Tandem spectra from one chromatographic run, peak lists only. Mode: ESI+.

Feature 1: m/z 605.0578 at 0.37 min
413.0230	100
509.0118	46
328.9288	17
431.0351	7

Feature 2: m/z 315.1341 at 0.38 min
315.1386	100
297.1264	28
255.1120	26
227.1167	26
269.1284	21
80.9512	16
287.1427	13
297.1424	12
198.8639	11
256.8203	10
135.0042	8
212.0985	8
82.9474	7
140.9024	6
199.1205	6
196.8652	6
134.0634	5
254.1147	5
173.0784	5
199.1378	4
298.1209	4
225.1008	4
273.1263	4
198.1100	4
188.0748	3
143.0738	3
252.1006	3
241.1270	3
241.1411	3
240.0943	3
240.0789	3
233.0668	3
225.1288	3
224.1055	3
210.0925	3
182.0979	3

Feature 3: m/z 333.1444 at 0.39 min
333.1483	100
275.0672	35
135.0028	26
155.0543	18
255.1114	18
301.1161	13
250.0873	13
227.1244	9
241.0994	8
315.1413	8
201.1014	8
301.1361	8
212.0897	8
283.1080	7
130.0669	7
255.1261	5
80.9503	5
256.1064	5
316.1353	5
174.0932	4
301.1573	4
273.1138	4
215.1296	3
214.8365	3
207.1057	3
250.9183	2
191.0424	2
191.0833	2
173.0803	2
136.0750	2
98.9328	2

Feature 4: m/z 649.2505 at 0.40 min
649.2477	100
485.0538	44
307.0185	33
403.0050	23
567.0098	22
291.0381	20
299.1379	20
469.0727	18
531.2256	15
301.1254	14
315.1396	12
577.0889	10
220.9418	10
429.1665	9
415.0127	9
321.0287	9
387.0397	9
631.2355	8
320.9287	8
566.9525	8
551.1404	8
549.2402	8
308.0154	8
471.5112	7
166.9498	6
373.0553	6
206.9850	6
162.0587	6
202.9701	6
344.9881	6
336.9525	6
114.8958	6
313.1188	6
303.3276	6
302.9501	6
301.1083	6

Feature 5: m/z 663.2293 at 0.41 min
564.9290	100
482.9262	55
302.9461	54
318.9176	53
136.9407	41
300.9472	41
464.9536	40
218.9442	38
220.9409	34
307.0150	34
498.9008	33
663.2368	32
400.9269	32
316.9218	30
564.9611	27
138.9390	24
480.9266	22
309.0127	19
384.9458	19
466.9434	19
236.9163	18
562.9293	18
580.9116	17
319.0182	17
565.0179	16
563.2249	15
382.9481	13
503.2007	12
562.9556	10
545.2071	10
398.9224	9
445.1945	8
580.8906	8
401.0681	7
284.9707	7
317.9270	7

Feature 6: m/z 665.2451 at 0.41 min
665.2479	100
315.1378	36
443.1466	30
647.2354	30
333.1117	29
307.0131	27
566.9818	26
605.2106	19
529.2158	19
566.9299	18
501.0318	15
315.0991	15
386.9606	13
291.0432	12
567.0516	12
629.2400	12
302.9536	11
484.9917	11
188.0666	10
138.9403	10
587.2067	9
345.0837	9
547.2319	9
583.0360	8
467.0009	8
298.1136	8
461.1619	8
469.1363	8
300.9536	7
136.9368	7
566.8882	7
309.0167	7
233.0904	6
220.9464	6
621.0259	6
523.0461	6

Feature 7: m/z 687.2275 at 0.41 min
687.2174	100
307.0135	76
309.0110	60
489.0009	54
506.9656	47
588.9725	38
483.1359	36
490.9939	35
588.9041	30
406.9893	25
522.9114	23
588.8138	22
332.8968	22
490.8304	20
589.0308	19
491.0262	19
391.0114	18
308.0197	17
392.9575	17
448.9793	17
588.9404	17
276.8980	15
310.8413	15
294.8703	15
605.1203	14
392.9017	13
245.0053	12
300.9466	12
506.9966	11
136.9403	11
559.0909	11
234.9168	10
490.9534	10
408.9571	9
260.9271	9
406.0242	9

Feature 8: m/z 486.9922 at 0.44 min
307.0136	100
486.9907	25
389.0193	11
404.9973	7
290.8863	6

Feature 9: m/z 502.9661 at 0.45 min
307.0146	100
404.9898	24
502.9673	23
136.9445	4

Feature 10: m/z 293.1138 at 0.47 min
293.1151	100
112.8992	42
194.8826	40
96.9284	22
211.1372	18
173.0837	17
194.9861	13
232.9771	10
192.8537	9
94.9312	8
275.1962	5
210.0553	5
195.0274	4

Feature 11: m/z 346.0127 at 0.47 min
346.0171	100
302.0220	46
258.0301	21
212.0250	12
284.0195	9
199.0178	8
171.0195	8
242.0107	7
156.9847	7
112.1000	7
214.0480	6
186.0468	6
328.0064	6
127.9810	5
194.0309	5
154.0298	5
256.0265	4
286.0026	3
143.9709	3
99.0947	3
124.9665	3
115.1227	2
200.9701	2
72.0828	2
171.0040	2
168.0096	2
157.0148	2
152.9827	2

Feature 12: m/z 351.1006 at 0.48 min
351.0990	100
252.9267	28
252.9132	24
176.8757	10
94.9319	9
269.0288	4
235.0963	4

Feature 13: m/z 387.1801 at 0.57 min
105.0717	100
387.1854	55
195.0372	24
209.1290	21
302.1877	18
121.0657	18
281.1036	15
219.1138	11
376.2545	11
116.9721	11
275.1764	10
119.0484	10
275.1694	9
125.0764	8
249.1136	8
343.2242	7
327.0876	7
292.1960	6
292.2033	6
218.1306	6
206.9331	5
191.1310	5
143.0881	4
267.1304	4

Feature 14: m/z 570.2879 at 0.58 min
195.0359	100
570.2875	67
116.9687	16

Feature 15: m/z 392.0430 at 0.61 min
376.2587	100
332.0548	12
293.1851	10
376.2906	9
302.1826	5

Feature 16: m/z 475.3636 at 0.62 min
475.3661	100
376.2608	77
415.2100	35
100.1138	13
302.1851	6
414.2110	5
376.2896	4
293.1867	4
195.0292	4
59.0630	3

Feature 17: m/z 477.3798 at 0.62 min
477.3773	100
376.2589	66
102.1280	45
460.2895	25
102.1407	16
475.2704	10
475.6918	10
101.0697	9
297.1365	8
102.0934	8
459.3427	7
60.0872	5
376.2802	5
376.2961	3

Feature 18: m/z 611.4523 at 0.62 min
611.4517	100
376.2598	65
219.1742	40

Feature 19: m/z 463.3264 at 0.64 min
463.3261	100
376.2578	85
88.0773	11
195.0368	9
302.1902	9
384.9663	4
376.2965	4
292.2019	4
269.1416	3

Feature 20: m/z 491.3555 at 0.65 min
431.2469	100
395.2234	41
413.2393	18
449.2682	14
376.2597	13
472.9814	12
473.1271	9
195.0359	6
116.1043	6

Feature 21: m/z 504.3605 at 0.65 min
443.9917	100
383.9684	52
129.1012	37
504.3661	31
253.9785	19
339.9983	13
486.3241	9
461.9926	9
401.9821	8
323.9526	6
290.1848	5
403.2068	4
402.1227	4

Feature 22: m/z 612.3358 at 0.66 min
237.0830	100
612.3362	32
195.0358	30
116.9662	6
418.2085	6
376.2637	5

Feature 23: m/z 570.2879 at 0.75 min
195.0361	100
570.2878	79
116.9689	16

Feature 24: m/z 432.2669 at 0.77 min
387.1941	100
331.1308	71
391.1638	25
415.2116	21
175.0167	17
238.0855	16
195.0343	14
237.0810	9
414.3231	9
390.9739	7
116.9687	7
396.2936	7
119.0860	6
196.0373	5
275.0722	5

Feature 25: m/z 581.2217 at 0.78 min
195.0360	100
581.2253	66
116.9689	14

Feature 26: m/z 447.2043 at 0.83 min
447.2053	100
353.1883	24
165.0306	10
297.1250	10
391.1460	9
195.0373	7
241.0623	6
387.1956	4
391.1096	3
147.1170	3
331.1306	2
223.0636	2
411.3300	2
405.9435	2
388.1978	2
253.1201	2
253.0973	2
165.0486	2
429.0131	2
429.3276	2
335.0510	2
116.9693	2
59.0653	1
391.1958	1
128.0580	1
326.9886	1
253.0775	1
343.0046	1

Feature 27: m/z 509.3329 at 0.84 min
393.0869	100
449.1516	90
509.3361	69
184.0731	56
337.0242	42
195.0363	28
453.1749	7
491.3440	6
116.9680	5
448.9916	5

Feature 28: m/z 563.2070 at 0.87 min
195.0361	100
116.9688	20
369.0423	11
563.2144	5

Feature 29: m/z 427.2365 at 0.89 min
427.2326	100
232.9918	45
232.9831	45
59.0662	43
367.0879	43
217.0192	33
390.9749	15

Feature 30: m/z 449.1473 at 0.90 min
393.0879	100
449.1476	46
337.0230	43
254.9979	6
260.9932	5
244.8249	5

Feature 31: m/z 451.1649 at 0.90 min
451.1641	100
395.0988	47
331.1326	37
387.1943	20
395.1252	18
390.9874	12
175.0189	12
377.1048	10
275.0685	9
377.0884	9
313.1182	8
321.0353	6
433.1438	4
433.1606	4
165.0285	3
339.0258	3
147.0273	2
117.0074	2

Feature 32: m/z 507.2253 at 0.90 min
451.1618	100
195.0356	44
331.1216	17
377.0956	15
446.9862	11
60.0500	8
405.9344	5
395.0941	5

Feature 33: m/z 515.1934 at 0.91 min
515.1981	100
409.1842	45
473.1407	44

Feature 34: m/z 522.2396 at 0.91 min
449.1500	100
393.0864	38
260.9913	10
337.0300	8
505.2118	8

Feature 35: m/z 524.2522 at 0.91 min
451.1625	100
331.1339	17
395.1040	17
524.2551	12
433.1548	10
387.1952	9
377.0919	8
507.2234	6

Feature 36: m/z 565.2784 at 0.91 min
371.0547	100
195.0373	34
565.2825	23
329.0082	16
509.2122	8
353.0506	5
310.9963	4

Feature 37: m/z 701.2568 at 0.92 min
701.2573	100
195.0361	64
645.1965	12
451.1640	8
116.9687	7

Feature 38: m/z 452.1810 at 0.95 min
396.1234	100
332.1298	92
378.1010	75
396.1013	63
388.1921	56
395.1010	47
434.1580	36
175.0127	32
434.1742	27
388.2057	26
331.1266	14
117.0093	11
165.0302	10
377.0981	5

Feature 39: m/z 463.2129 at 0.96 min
463.2117	100
59.0635	32
384.9745	14
195.0331	8
444.9945	5
430.0884	5
384.8984	5
254.9777	4
312.9158	3
403.0886	2

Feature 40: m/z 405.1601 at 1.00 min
349.0984	100
405.1644	57
195.0357	46
175.0177	34
116.9695	23
293.0340	19
349.1183	16
227.0449	14
344.9982	10
119.0344	8
344.9760	7
231.0756	6

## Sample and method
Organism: Homo sapiens
Run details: material: plasma; method: QTOF positive mode
Data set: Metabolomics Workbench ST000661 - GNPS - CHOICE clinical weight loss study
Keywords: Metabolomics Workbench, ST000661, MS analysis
